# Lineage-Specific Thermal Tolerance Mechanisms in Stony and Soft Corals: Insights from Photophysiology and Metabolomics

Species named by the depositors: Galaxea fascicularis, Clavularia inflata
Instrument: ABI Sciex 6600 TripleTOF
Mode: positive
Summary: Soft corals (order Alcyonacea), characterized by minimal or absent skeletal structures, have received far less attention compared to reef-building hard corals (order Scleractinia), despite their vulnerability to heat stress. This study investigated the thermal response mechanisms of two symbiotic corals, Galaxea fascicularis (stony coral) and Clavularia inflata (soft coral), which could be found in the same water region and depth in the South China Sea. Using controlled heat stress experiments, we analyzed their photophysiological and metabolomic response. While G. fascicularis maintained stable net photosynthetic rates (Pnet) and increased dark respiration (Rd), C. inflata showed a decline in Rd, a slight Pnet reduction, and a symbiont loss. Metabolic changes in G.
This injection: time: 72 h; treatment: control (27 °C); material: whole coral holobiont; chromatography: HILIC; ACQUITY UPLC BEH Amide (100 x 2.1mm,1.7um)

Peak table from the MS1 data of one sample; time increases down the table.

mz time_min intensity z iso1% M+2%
361.161 2.29 1.8e6 - - -
74.175 2.29 1.0e6 - - -
225.113 2.29 1.0e6 - - -
500.395 2.30 7.2e6 1 30 -
520.364 2.30 7.1e6 1 31 -
454.364 2.30 5.7e6 1 31 -
74.287 2.30 4.9e6 - - -
72.730 2.30 4.9e6 - - -
97.067 2.30 4.5e6 - - -
427.353 2.30 4.3e6 - - -
75.844 2.30 3.8e6 - - -
75.620 2.30 1.7e6 - - -
182.190 2.30 1.5e6 - - -
446.326 2.30 1.4e6 - - -
185.092 2.30 1.3e6 - - -
313.273 2.30 1.3e6 - - -
772.569 2.30 1.3e6 - - -
380.279 2.30 1.1e6 - - -
910.712 2.31 1.4e7 1 62 20
96.956 2.31 1.3e7 - - -
888.598 2.31 3.4e6 - - -
894.585 2.31 2.2e6 - - -
97.179 2.31 2.0e6 - - -
687.539 2.31 1.9e6 - - -
683.572 2.31 1.3e6 - - -
706.560 2.31 1.3e6 - - -
72.282 2.31 1.2e6 - - -
73.839 2.31 1.1e6 - - -
112.051 2.31 1.1e6 - - -
72.506 2.33 2.5e6 - - -
667.534 2.33 1.0e6 - - -
498.380 2.34 9.8e6 1 29 -
637.525 2.34 6.2e6 - - -
712.550 2.34 5.0e6 1 54 -
74.287 2.34 4.8e6 - - -
850.668 2.34 4.4e6 1 51 -
451.259 2.34 3.8e6 - - -
74.399 2.34 2.0e6 - - -
688.491 2.34 2.0e6 - - -
129.066 2.34 1.5e6 - - -
824.652 2.35 8.7e6 1 49 -
72.730 2.35 7.4e6 - - -
88.737 2.35 4.5e6 - - -
72.841 2.35 2.9e6 - - -
284.295 2.35 2.9e6 - - -
846.584 2.36 1.5e7 1 55 -
86.956 2.36 5.4e6 - - -
807.607 2.36 3.9e6 2 95 -
822.634 2.36 2.3e6 1 66 -
878.614 2.36 1.7e6 - - -
90.956 2.36 1.3e6 - - -
199.157 2.36 1.2e6 - - -
101.035 2.36 1.1e6 - - -
494.347 2.37 9.9e6 1 30 -
834.578 2.37 3.8e6 1 47 -
792.586 2.37 3.7e6 1 73 -
838.621 2.37 2.7e6 1 72 -
797.701 2.37 2.4e6 - - -
774.539 2.37 2.2e6 - - -
472.363 2.37 2.1e6 - - -
778.651 2.37 2.0e6 - - -
759.528 2.37 1.8e6 - - -
88.290 2.37 1.7e6 - - -
698.535 2.38 8.2e6 - - -
804.584 2.38 6.9e6 1 60 -
71.173 2.38 5.2e6 - - -
87.068 2.38 4.2e6 - - -
611.540 2.38 3.9e6 - - -
806.564 2.38 3.6e6 - - -
392.292 2.38 3.1e6 - - -
361.273 2.38 2.7e6 - - -
86.097 2.38 2.5e6 - - -
904.593 2.38 2.4e6 - - -
801.097 2.38 2.0e6 - - -
684.519 2.38 1.6e6 1 58 -
72.617 2.38 1.3e6 - - -
788.638 2.38 1.2e6 - - -
482.395 2.39 1.3e7 1 32 -
814.623 2.39 8.7e6 1 45 -
824.603 2.39 8.4e6 1 66 -
455.384 2.39 8.4e6 - - -
790.574 2.39 7.7e6 1 42 -
780.587 2.39 7.6e6 1 53 -
85.399 2.39 6.7e6 - - -
89.179 2.39 5.7e6 - - -
88.512 2.39 5.6e6 - - -
738.543 2.39 3.4e6 1 49 -
85.511 2.39 3.3e6 - - -
417.787 2.39 2.0e6 - - -
437.373 2.39 1.9e6 - - -
83.618 2.39 1.3e6 - - -
764.636 2.39 1.3e6 - - -
140.093 2.39 1.2e6 - - -
766.573 2.40 9.1e6 1 49 -
302.305 2.40 8.9e6 1 20 -
88.954 2.40 8.1e6 - - -
739.627 2.40 1.9e6 - - -
200.153 2.40 1.3e6 - - -
390.275 2.41 1.1e7 1 28 -
786.587 2.41 1.1e7 1 45 26
816.595 2.41 6.4e6 1 65 -
576.389 2.41 5.1e6 - - -
754.566 2.41 5.0e6 1 40 -
468.379 2.41 4.4e6 - - -
629.544 2.41 2.1e6 - - -
876.727 2.41 1.9e6 - - -
71.060 2.41 1.7e6 - - -
774.583 2.42 8.5e6 1 48 -
815.592 2.42 5.4e6 - - -
334.295 2.42 5.0e6 - - -
441.368 2.42 3.9e6 - - -
624.438 2.42 3.3e6 - - -
513.345 2.42 2.5e6 - - -
613.554 2.42 2.2e6 - - -
126.091 2.42 1.0e6 - - -
888.596 2.43 2.0e6 - - -
878.744 2.43 1.7e6 - - -
464.337 2.43 1.4e6 - - -
427.353 2.45 1.5e7 1 28 -
844.603 2.45 1.4e7 1 58 21
636.497 2.45 6.0e6 1 60 -
862.571 2.45 3.4e6 - - -
766.536 2.45 2.6e6 - - -
766.691 2.45 2.4e6 1 65 -
752.674 2.45 2.3e6 - - -
831.591 2.45 1.9e6 - - -
166.097 2.45 1.6e6 - - -
758.565 2.45 1.5e6 - - -
760.577 2.45 1.4e6 - - -
437.153 2.45 1.4e6 - - -
737.611 2.45 1.2e6 - - -
83.060 2.46 1.2e7 - - -
832.593 2.46 9.9e6 1 57 53
388.296 2.46 2.5e6 - - -
389.192 2.46 2.2e6 - - -
88.112 2.46 2.0e6 - - -
423.137 2.46 1.9e6 - - -
748.569 2.46 1.8e6 - - -
864.572 2.46 1.7e6 - - -
187.098 2.46 1.6e6 - - -
983.562 2.46 1.3e6 - - -
156.150 2.47 1.1e7 - - -
738.661 2.47 8.9e6 1 49 -
786.661 2.47 8.6e6 1 44 24
472.192 2.47 4.3e6 - - -
774.662 2.47 2.6e6 1 57 -
826.635 2.47 2.4e6 - - -
150.103 2.47 1.6e6 - - -
155.081 2.47 1.6e6 - - -
126.066 2.47 1.0e6 - - -
557.356 2.48 7.9e6 - - -
784.649 2.48 6.4e6 1 60 -
806.629 2.48 6.1e6 1 57 -
750.538 2.48 4.7e6 1 71 -
772.648 2.48 4.6e6 - - -
440.348 2.48 4.4e6 - - -
413.337 2.48 3.8e6 - - -
223.108 2.48 3.1e6 - - -
508.192 2.48 1.6e6 - - -
856.644 2.48 1.6e6 - - -
756.613 2.49 1.5e7 1 54 -
448.342 2.49 1.3e7 1 30 -
780.614 2.49 1.1e7 1 59 -
356.145 2.49 6.3e6 - - -
799.604 2.49 5.0e6 - - -
892.630 2.49 3.5e6 1 55 -
252.109 2.49 2.5e6 - - -
128.143 2.49 2.4e6 - - -
81.402 2.49 2.2e6 - - -
809.646 2.49 1.7e6 - - -
242.284 2.49 1.7e6 - - -
726.620 2.49 1.5e6 - - -
225.123 2.49 1.3e6 - - -
778.596 2.50 1.2e7 1 50 -
78.287 2.50 4.7e6 - - -
770.631 2.50 3.7e6 1 50 -
850.593 2.50 3.3e6 1 53 -
136.062 2.50 2.7e6 - - -
78.399 2.50 2.1e6 - - -
81.178 2.50 2.0e6 - - -
992.593 2.50 1.6e6 - - -
279.243 2.50 1.2e6 - - -
177.066 2.50 1.2e6 - - -
752.584 2.51 1.5e7 1 56 -
754.598 2.51 8.9e6 1 56 -
774.567 2.51 7.9e6 1 59 -
446.326 2.51 4.3e6 - - -
868.678 2.51 4.2e6 1 64 -
860.600 2.51 4.1e6 1 69 -
75.844 2.51 4.1e6 - - -
76.954 2.51 3.1e6 - - -
416.203 2.51 2.6e6 - - -
790.618 2.51 2.5e6 1 64 -
758.447 2.51 2.1e6 - - -
92.068 2.51 1.7e6 - - -
116.071 2.51 1.5e6 - - -
763.663 2.51 1.1e6 - - -
203.179 2.51 1.1e6 - - -
268.300 2.52 1.0e7 - - -
814.593 2.52 9.2e6 - - -
